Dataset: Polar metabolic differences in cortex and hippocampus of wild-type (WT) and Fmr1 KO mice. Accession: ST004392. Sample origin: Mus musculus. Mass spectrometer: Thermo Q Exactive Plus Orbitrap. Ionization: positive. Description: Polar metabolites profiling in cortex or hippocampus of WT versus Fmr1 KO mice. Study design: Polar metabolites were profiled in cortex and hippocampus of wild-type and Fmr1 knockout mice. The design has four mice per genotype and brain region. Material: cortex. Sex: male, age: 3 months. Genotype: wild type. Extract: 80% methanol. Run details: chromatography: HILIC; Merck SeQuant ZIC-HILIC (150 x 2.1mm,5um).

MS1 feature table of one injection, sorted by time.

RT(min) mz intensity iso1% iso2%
2.25 217.154 1.5e5 - -
2.25 187.096 4.7e4 - -
2.28 190.107 3.4e5 9 -
2.28 149.096 4.8e4 - -
2.30 168.069 3.2e5 - -
2.30 202.180 2.4e5 - -
2.30 191.085 1.6e5 - -
2.30 149.074 1.5e5 - -
2.30 206.154 1.1e5 - -
2.30 144.102 7.3e4 - -
2.30 141.102 5.4e4 - -
2.30 140.107 4.4e4 - -
2.30 122.071 4.3e4 - -
2.33 224.914 5.5e5 - -
2.33 105.954 5.0e5 - -
2.33 226.913 4.5e5 - -
2.33 232.191 3.0e5 - -
2.33 212.106 1.1e5 - -
2.33 213.094 1.0e5 - -
2.33 764.522 5.1e4 - -
2.33 118.091 4.8e4 - -
2.33 180.067 4.0e4 - -
2.35 119.086 4.6e5 - -
2.35 138.091 2.6e5 - -
2.35 214.099 1.7e5 - -
2.38 217.107 4.7e4 - -
2.38 186.185 4.4e4 - -
2.38 702.542 4.2e4 - -
2.38 195.088 4.1e4 - -
2.40 162.058 9.5e4 - -
2.40 663.453 5.4e4 - -
2.40 234.185 4.3e4 - -
2.40 759.637 4.2e4 - -
2.42 118.091 5.0e4 - -
2.42 154.123 4.8e4 - -
2.45 83.061 3.9e5 - -
2.45 275.106 1.3e5 - -
2.45 267.134 4.5e4 - -
2.45 223.096 3.4e4 - -
2.45 184.181 3.4e4 - -
2.45 92.071 3.4e4 - -
2.47 941.975 7.1e4 - -
2.47 140.011 7.0e4 - -
2.47 316.284 6.4e4 - -
2.47 150.091 3.8e4 - -
2.47 156.050 3.6e4 - -
2.50 122.081 2.7e5 - -
2.50 400.244 9.1e4 - -
2.50 168.123 7.3e4 - -
2.50 243.088 6.9e4 - -
2.50 171.142 4.2e4 - -
2.50 229.236 3.5e4 - -
2.50 235.080 2.8e4 - -
2.52 255.065 8.1e4 - -
2.52 271.227 3.4e4 - -
2.55 168.069 4.3e5 - -
2.55 74.072 2.5e5 - -
2.55 73.077 2.3e5 - -
2.55 89.060 1.8e5 - -
2.55 125.107 1.4e5 - -
2.55 130.050 1.3e5 - -
2.55 154.086 1.2e5 - -
2.55 290.074 1.1e5 - -
2.55 87.092 1.1e5 - -
2.55 198.080 9.9e4 - -
2.55 110.060 9.5e4 - -
2.55 237.196 9.4e4 - -
2.55 169.097 8.6e4 - -
2.55 121.966 6.9e4 - -
2.55 129.066 6.6e4 - -
2.55 130.123 6.2e4 - -
2.55 212.081 5.7e4 - -
2.55 178.036 5.6e4 - -
2.55 167.082 5.6e4 - -
2.55 128.144 5.4e4 - -
2.55 140.082 5.4e4 - -
2.55 170.081 5.3e4 - -
2.55 134.060 4.8e4 - -
2.55 76.076 4.5e4 - -
2.55 152.082 3.9e4 - -
2.57 224.914 2.1e5 - -
2.57 226.913 1.5e5 - -
2.57 382.041 8.5e4 - -
2.57 147.076 4.2e4 - -
2.59 86.061 5.4e5 - -
2.59 192.069 1.2e5 - -
2.59 215.094 6.8e4 - -
2.59 298.274 4.0e4 - -
2.59 93.041 3.2e4 - -
2.62 147.065 6.9e4 - -
2.62 74.098 5.1e4 - -
2.62 131.082 3.5e4 - -
2.64 100.076 3.3e5 - -
2.64 74.072 1.9e5 - -
2.64 411.094 9.1e4 - -
2.64 209.107 7.6e4 - -
2.64 444.404 7.4e4 - -
2.64 176.020 6.9e4 - -
2.64 174.091 6.7e4 - -
2.64 98.097 5.9e4 - -
2.64 165.102 5.6e4 - -
2.64 536.165 4.7e4 - -
2.64 930.984 4.3e4 - -
2.64 202.123 4.2e4 - -
2.64 146.060 4.1e4 - -
2.64 201.123 4.0e4 - -
2.64 174.058 3.7e4 - -
2.64 202.217 3.5e4 - -
2.64 282.279 3.2e4 - -
2.67 242.175 4.2e4 - -
2.67 182.009 3.3e4 - -
2.69 233.059 1.4e5 - -
2.69 941.472 4.4e4 - -
2.69 197.045 3.6e4 - -
2.69 233.194 3.3e4 - -
2.72 157.097 5.3e4 - -
2.72 191.164 5.3e4 - -
2.72 202.108 5.0e4 - -
2.72 223.108 4.5e4 - -
2.72 266.284 4.1e4 - -
2.72 251.070 4.1e4 - -
2.74 127.050 4.6e5 - -
2.74 206.139 1.3e5 - -
2.74 174.022 9.6e4 - -
2.74 220.133 5.8e4 - -
2.74 132.066 5.1e4 - -
2.74 166.098 4.2e4 - -
2.74 139.087 3.9e4 - -
2.76 98.060 6.9e4 - -
2.76 122.060 6.8e4 - -
2.76 152.100 5.6e4 - -
2.76 278.248 4.6e4 - -
2.79 118.069 5.7e4 - -
2.79 163.075 4.8e4 - -
2.81 130.086 3.7e5 - -
2.81 123.011 1.4e5 - -
2.81 214.253 1.1e5 - -
2.81 204.069 8.9e4 - -
2.81 198.113 6.8e4 - -
2.81 316.102 5.8e4 - -
2.81 82.066 4.8e4 - -
2.81 358.233 4.3e4 - -
2.84 105.954 3.9e5 - -
2.84 127.016 3.0e5 - -
2.84 226.913 2.3e5 - -
2.84 123.100 1.9e5 - -
2.84 280.036 1.5e5 - -
2.84 236.028 1.2e5 - -
2.84 259.165 1.0e5 - -
2.84 137.071 7.0e4 - -
2.84 101.116 6.8e4 - -
2.84 142.123 6.6e4 - -
2.84 188.129 6.5e4 - -
2.84 280.263 6.2e4 - -
2.84 314.269 5.3e4 - -
2.84 261.121 5.1e4 - -
2.86 183.186 3.8e5 - -
2.86 94.066 2.1e5 - -
2.86 213.138 2.0e5 - -
2.86 168.066 1.4e5 - -
2.86 85.076 1.4e5 - -
2.86 111.056 1.3e5 - -
2.86 99.092 1.3e5 - -
2.86 153.139 1.2e5 - -
2.86 112.051 1.2e5 - -
2.86 127.123 1.0e5 - -
2.86 298.347 9.3e4 - -
2.86 437.164 8.5e4 - -
2.86 157.170 8.1e4 - -
2.86 116.053 8.0e4 - -
2.86 195.113 5.8e4 - -
2.86 175.131 5.4e4 - -
2.86 85.051 4.2e4 - -
2.88 264.268 3.4e5 - -
2.88 105.074 9.3e4 - -
2.88 120.089 5.2e4 - -
2.91 548.540 4.3e5 - -
2.91 205.064 2.9e5 - -
2.91 284.294 2.0e5 - -
2.91 134.081 1.7e5 - -
2.91 89.071 1.6e5 - -
2.91 133.076 1.4e5 - -
2.91 368.425 1.4e5 - -
2.91 112.087 1.1e5 - -
2.91 393.297 9.3e4 - -
2.91 169.133 9.3e4 - -
2.91 124.076 9.1e4 - -
2.91 150.077 8.6e4 - -
2.91 109.076 7.9e4 - -
2.91 172.146 7.7e4 - -
2.91 139.050 7.0e4 - -
2.91 420.331 5.3e4 - -
2.91 245.165 5.2e4 - -
2.91 186.222 4.9e4 - -
2.93 78.034 2.4e5 - -
2.93 143.118 1.9e5 - -
2.93 131.064 1.6e5 - -
2.93 107.071 7.3e4 - -
2.93 233.150 6.7e4 - -
2.93 285.334 6.6e4 - -
